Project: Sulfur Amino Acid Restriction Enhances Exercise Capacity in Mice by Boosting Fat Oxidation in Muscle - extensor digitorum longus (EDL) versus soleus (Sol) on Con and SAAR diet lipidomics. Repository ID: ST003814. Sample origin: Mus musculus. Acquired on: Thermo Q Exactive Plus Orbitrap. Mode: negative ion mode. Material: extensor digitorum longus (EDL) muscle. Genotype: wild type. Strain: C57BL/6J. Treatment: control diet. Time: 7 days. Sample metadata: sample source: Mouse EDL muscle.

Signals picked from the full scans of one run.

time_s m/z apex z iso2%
573 510.424 2.5e5 - -
573 612.414 2.5e5 - -
573 641.406 2.1e5 - -
573 341.197 1.9e5 - -
573 679.351 1.9e5 - -
573 637.367 1.9e5 - -
573 886.508 1.8e5 - -
573 471.083 1.8e5 - -
573 624.499 1.7e5 - -
573 675.391 1.7e5 1 -
573 431.329 1.5e5 - -
573 979.844 1.5e5 1 -
573 369.301 1.5e5 - -
573 325.166 1.5e5 - -
573 515.387 1.4e5 - -
573 541.425 1.4e5 - -
573 955.583 1.4e5 - -
573 284.177 1.4e5 - -
573 571.327 1.4e5 - -
573 433.331 1.4e5 - -
573 363.215 1.2e5 - -
573 525.416 1.2e5 - -
573 298.706 1.1e5 - -
573 475.163 1.1e5 - -
573 581.478 1.0e5 - -
573 361.218 1.0e5 - -
573 405.225 6.7e4 - -
575 393.205 4.9e5 - -
575 611.411 3.5e5 - -
575 629.478 3.2e5 1 -
575 826.488 2.1e5 - -
575 439.196 2.0e5 - -
575 236.105 1.9e5 - -
575 545.210 1.6e5 - -
575 475.082 1.6e5 - -
575 785.399 1.5e5 - -
575 625.504 1.5e5 - -
575 641.318 1.3e5 - -
575 383.317 1.3e5 - -
575 473.166 1.3e5 - -
575 977.562 1.3e5 - -
575 677.985 1.3e5 - -
575 313.165 1.2e5 - -
575 542.406 1.2e5 - -
575 481.243 1.1e5 - -
575 383.353 1.1e5 - -
575 520.054 1.0e5 - -
575 474.285 9.6e4 - -
575 565.448 6.5e4 - -
576 463.283 5.8e5 1 26
576 490.302 3.5e5 - -
576 681.401 1.5e5 - -
576 245.103 1.4e5 - -
576 572.417 1.3e5 - -
576 439.163 1.3e5 - -
576 384.312 1.2e5 - -
576 231.087 1.1e5 - -
576 522.051 9.2e4 - -
576 339.254 8.7e4 - -
576 662.970 7.3e4 - -
576 717.379 6.4e4 - -
578 539.431 2.7e5 1 -
578 411.215 7.7e4 - -
578 595.458 7.2e4 - -
579 239.202 4.9e5 1 -
579 353.306 2.4e5 - -
579 596.393 2.3e5 1 -
579 827.491 1.3e5 - -
579 664.965 1.2e5 1 -
579 326.278 1.0e5 - -
579 957.596 9.6e4 - -
579 369.243 9.2e4 - -
579 430.353 8.4e4 - -
579 719.585 7.2e4 - -
579 466.398 6.8e4 - -
579 367.285 6.3e4 - -
580 509.421 4.7e5 - -
580 717.410 2.3e5 - -
580 971.612 2.1e5 - -
580 904.556 1.8e5 - -
580 647.408 1.6e5 1 -
580 489.097 1.3e5 - -
580 793.634 1.1e5 - -
580 609.474 1.1e5 - -
580 573.343 9.0e4 - -
580 557.348 7.8e4 - -
580 216.880 7.5e4 - -
580 710.012 7.1e4 - -
580 235.974 6.9e4 - -
582 741.531 5.1e5 1 -
582 542.197 4.2e5 1 -
582 465.305 3.2e5 1 -
582 985.629 2.8e5 1 -
582 314.394 2.8e5 - -
582 449.192 2.6e5 1 -
582 391.230 2.4e5 - -
582 493.298 2.4e5 1 -
582 511.437 2.0e5 - -
582 491.097 1.5e5 - -
582 469.353 1.4e5 - -
582 689.406 1.4e5 - -
582 453.212 1.3e5 - -
582 377.231 1.3e5 - -
582 707.382 1.2e5 - -
582 765.641 1.1e5 - -
582 553.447 1.1e5 - -
582 488.098 1.0e5 - -
582 423.222 1.0e5 - -
582 544.422 1.0e5 - -
582 457.317 9.6e4 - -
582 721.564 9.4e4 - -
582 665.398 9.2e4 - -
582 719.512 9.0e4 - -
582 313.749 8.1e4 - -
582 287.113 7.0e4 - -
583 643.494 5.8e5 1 -
583 477.224 5.7e5 1 -
583 481.426 4.5e5 1 -
583 731.426 4.2e5 1 -
583 752.307 2.7e5 - -
583 465.395 2.0e5 - -
583 478.052 2.0e5 - -
583 559.226 1.9e5 1 -
583 754.305 1.5e5 - -
583 748.584 1.2e5 - -
583 453.179 1.2e5 - -
583 813.429 1.1e5 - -
583 655.333 1.0e5 - -
583 555.474 1.0e5 - -
583 531.429 1.0e5 - -
583 870.513 9.8e4 - -
583 485.099 9.7e4 - -
583 298.193 9.6e4 - -
583 325.238 8.8e4 - -
583 515.301 8.7e4 - -
583 487.182 8.5e4 - -
583 490.098 8.3e4 - -
583 583.458 7.0e4 - -
583 225.113 6.7e4 - -
583 809.676 6.6e4 - -
583 585.343 6.5e4 - -
585 223.028 3.7e5 - -
585 924.379 3.4e5 1 27
585 923.378 3.0e5 - -
585 611.468 2.0e5 1 -
585 633.450 1.7e5 - -
585 427.307 1.5e5 - -
585 265.217 1.3e5 - -
585 397.332 1.3e5 - -
585 425.231 1.2e5 - -
585 771.469 1.2e5 - -
585 558.449 1.1e5 - -
585 337.275 8.5e4 - -
585 388.285 8.2e4 - -
585 680.979 7.5e4 - -
585 905.559 7.2e4 - -
585 288.995 6.6e4 - -
586 313.079 4.1e5 - -
586 541.426 3.7e5 1 -
586 289.217 3.3e5 1 -
586 389.291 3.1e5 - -
586 563.409 3.0e5 - -
586 645.131 2.3e5 1 73
586 379.247 1.6e5 - -
586 672.149 1.5e5 - -
586 239.060 1.1e5 - -
586 673.150 1.1e5 1 -
586 460.082 1.0e5 - -
586 315.075 9.9e4 - -
586 299.150 9.8e4 - -
586 458.086 9.4e4 - -
586 253.254 9.0e4 - -
586 347.259 7.4e4 - -
586 737.641 6.7e4 - -
586 557.480 6.5e4 - -
586 740.616 6.4e4 - -
587 275.202 2.3e5 - -
587 685.396 1.3e5 1 -
587 351.290 1.2e5 - -
587 927.813 1.2e5 1 -
587 391.208 1.2e5 - -
587 645.412 1.1e5 - -
587 387.291 8.3e4 - -
587 363.291 7.8e4 - -
587 713.597 7.8e4 - -
587 329.161 7.3e4 - -
587 373.275 7.0e4 - -
589 313.388 3.6e5 - -
589 333.229 1.0e5 - -
589 477.394 8.9e4 - -
589 887.512 8.8e4 - -
589 701.392 8.1e4 - -
589 355.322 7.3e4 - -
589 548.016 7.1e4 - -
589 331.228 7.0e4 - -
589 259.119 6.6e4 - -
590 464.314 4.2e5 1 -
590 415.307 1.8e5 - -
590 687.411 7.8e4 - -
590 389.306 7.0e4 - -
